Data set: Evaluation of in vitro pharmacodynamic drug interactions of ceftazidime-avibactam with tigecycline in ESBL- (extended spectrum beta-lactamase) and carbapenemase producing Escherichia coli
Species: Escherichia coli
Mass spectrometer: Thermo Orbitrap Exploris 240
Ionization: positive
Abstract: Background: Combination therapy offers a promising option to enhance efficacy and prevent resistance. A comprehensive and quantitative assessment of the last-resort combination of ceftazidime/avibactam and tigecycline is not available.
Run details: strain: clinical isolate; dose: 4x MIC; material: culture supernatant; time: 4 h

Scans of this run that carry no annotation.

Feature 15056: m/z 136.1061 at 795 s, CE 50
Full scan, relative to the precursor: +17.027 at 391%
{136.1062;22 91.0539;2 89.0974;100 59.0593;2}

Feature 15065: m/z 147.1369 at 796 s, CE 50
{130.0862;18 84.0807;100}

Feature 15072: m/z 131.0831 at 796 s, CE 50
{85.0839;100 84.0806;24 72.0806;3}

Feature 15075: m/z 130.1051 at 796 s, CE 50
{84.0807;100 56.0494;3}

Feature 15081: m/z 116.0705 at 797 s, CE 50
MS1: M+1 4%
{116.0705;20 70.0650;100}

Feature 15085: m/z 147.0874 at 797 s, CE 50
{130.0862;17 84.0807;100}

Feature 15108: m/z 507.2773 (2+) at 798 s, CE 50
{925.1116;16 796.6761;15 507.2790;20 266.7343;13 228.4179;100 143.1183;38 143.0804;17 112.0871;14}

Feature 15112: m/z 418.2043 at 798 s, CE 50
{303.1772;45 175.1188;76 139.9057;43 133.1004;42 116.0700;75 95.0570;47 84.0804;54 78.0906;47 70.0650;100 51.0786;45}

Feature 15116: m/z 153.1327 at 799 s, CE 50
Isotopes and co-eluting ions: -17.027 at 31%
{136.1063;13 89.0974;100 59.0596;3}

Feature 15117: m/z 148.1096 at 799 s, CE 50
{131.0898;24 85.0839;100 84.0806;31}

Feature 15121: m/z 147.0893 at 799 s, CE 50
{130.0861;20 84.0807;100 56.0495;2}

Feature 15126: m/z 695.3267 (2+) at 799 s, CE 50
{695.3306;81 547.0977;23 449.3912;18 228.4343;75 228.4020;100}

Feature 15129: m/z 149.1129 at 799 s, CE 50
{149.1167;2 132.0911;19 86.0871;29 86.0810;5 85.0839;26 84.0806;100 67.0541;2 56.0495;4}

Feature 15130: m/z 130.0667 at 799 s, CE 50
{84.0807;100 56.0494;2}

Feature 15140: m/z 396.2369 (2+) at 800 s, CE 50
{574.0538;9 570.9608;8 537.2504;8 244.1672;13 241.1121;7 235.9866;8 228.4317;79 228.3991;49 144.0844;8 127.3841;7 120.0801;12 84.0806;100}

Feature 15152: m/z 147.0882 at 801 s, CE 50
{130.0862;20 84.0807;100 56.0494;2}

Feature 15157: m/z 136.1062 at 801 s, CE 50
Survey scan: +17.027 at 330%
{136.1063;21 91.0544;3 89.0975;100 59.0595;3}

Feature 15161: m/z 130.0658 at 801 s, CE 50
{84.0807;100 56.0494;2}

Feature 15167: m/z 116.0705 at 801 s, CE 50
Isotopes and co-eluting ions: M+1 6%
{116.0705;18 70.0650;100}

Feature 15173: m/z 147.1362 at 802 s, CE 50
{130.0862;18 84.0807;100 56.0495;3}

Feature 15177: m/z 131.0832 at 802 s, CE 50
{85.0839;100 84.0807;25}

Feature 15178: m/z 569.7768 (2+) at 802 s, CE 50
{861.8592;28 228.4163;100 210.4880;26 188.7310;29 155.0823;38 129.1029;30}

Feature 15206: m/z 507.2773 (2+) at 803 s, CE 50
{843.4615;20 826.4185;52 713.3683;21 627.3317;12 507.2793;100 422.2247;31 414.2158;18 413.7122;45 338.7114;12 228.4227;43 197.1045;12 190.4083;11 171.0771;24 164.5580;12 143.1180;98 143.0818;33 140.0818;16 123.3965;11 115.0867;20 112.0871;24 107.2205;10}

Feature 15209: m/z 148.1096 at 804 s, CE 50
{131.0898;21 85.0840;100 84.0807;31 68.0574;3}

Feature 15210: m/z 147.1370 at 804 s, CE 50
{130.0862;18 84.0807;100 56.0494;2}

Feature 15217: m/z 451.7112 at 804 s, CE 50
{228.4625;24 228.4150;100 228.3634;15 77.5891;16 74.0451;15 70.0653;29}

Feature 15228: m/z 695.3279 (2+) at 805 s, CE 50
{950.4909;17 695.3285;52 584.0590;14 418.6952;11 289.6584;11 228.4244;100}

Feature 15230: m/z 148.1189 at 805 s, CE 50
{131.0899;21 85.0840;100 84.0807;31 57.0527;2 56.0493;3}

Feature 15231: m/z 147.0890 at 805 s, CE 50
{130.0862;19 84.0807;100 56.0495;3}

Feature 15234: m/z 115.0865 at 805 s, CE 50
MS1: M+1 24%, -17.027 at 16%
{115.0870;10 79.6054;3 70.0650;100}

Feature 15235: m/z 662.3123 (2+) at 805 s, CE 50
{799.0290;17 672.6360;17 505.2516;23 455.8174;15 353.1543;16 294.7873;15 228.4588;33 228.4109;100 228.3522;22 214.5778;16 187.1087;17}

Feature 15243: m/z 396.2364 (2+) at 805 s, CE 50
{755.8321;9 302.6735;9 241.4104;11 231.1485;9 228.4228;27 120.0809;18 84.0807;100 84.0445;15}

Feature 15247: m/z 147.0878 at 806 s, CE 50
{130.0862;19 84.0807;100}

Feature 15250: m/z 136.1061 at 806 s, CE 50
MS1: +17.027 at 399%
{136.1064;18 119.0489;3 91.0543;15 89.0975;100 59.0596;3}

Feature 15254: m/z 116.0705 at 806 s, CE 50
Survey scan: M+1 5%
{116.0705;22 70.0650;100}

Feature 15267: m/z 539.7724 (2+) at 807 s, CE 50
{728.8654;54 582.9741;40 539.7706;72 250.2055;36 228.4276;100 149.0028;35}

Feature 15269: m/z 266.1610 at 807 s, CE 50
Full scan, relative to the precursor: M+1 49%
{249.1344;15 228.4143;39 110.0712;100 84.0810;35 82.2007;10}

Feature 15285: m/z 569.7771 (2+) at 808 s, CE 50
{972.8524;15 280.9344;15 232.1916;15 228.4174;100 221.1120;14 155.0813;16 148.5518;17 143.0814;21 127.4494;15}

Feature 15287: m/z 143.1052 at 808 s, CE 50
{112.0872;44 84.0808;27 70.0652;100 65.0603;36 55.0542;32}

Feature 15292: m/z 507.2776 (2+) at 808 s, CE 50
{826.4177;25 713.3718;12 623.2428;8 507.2756;36 422.2288;15 414.2183;7 413.7152;17 228.4239;100 213.6086;6 171.0763;10 143.1178;48 143.0817;20 126.7124;7 115.0871;15 113.0716;8 112.0866;12}
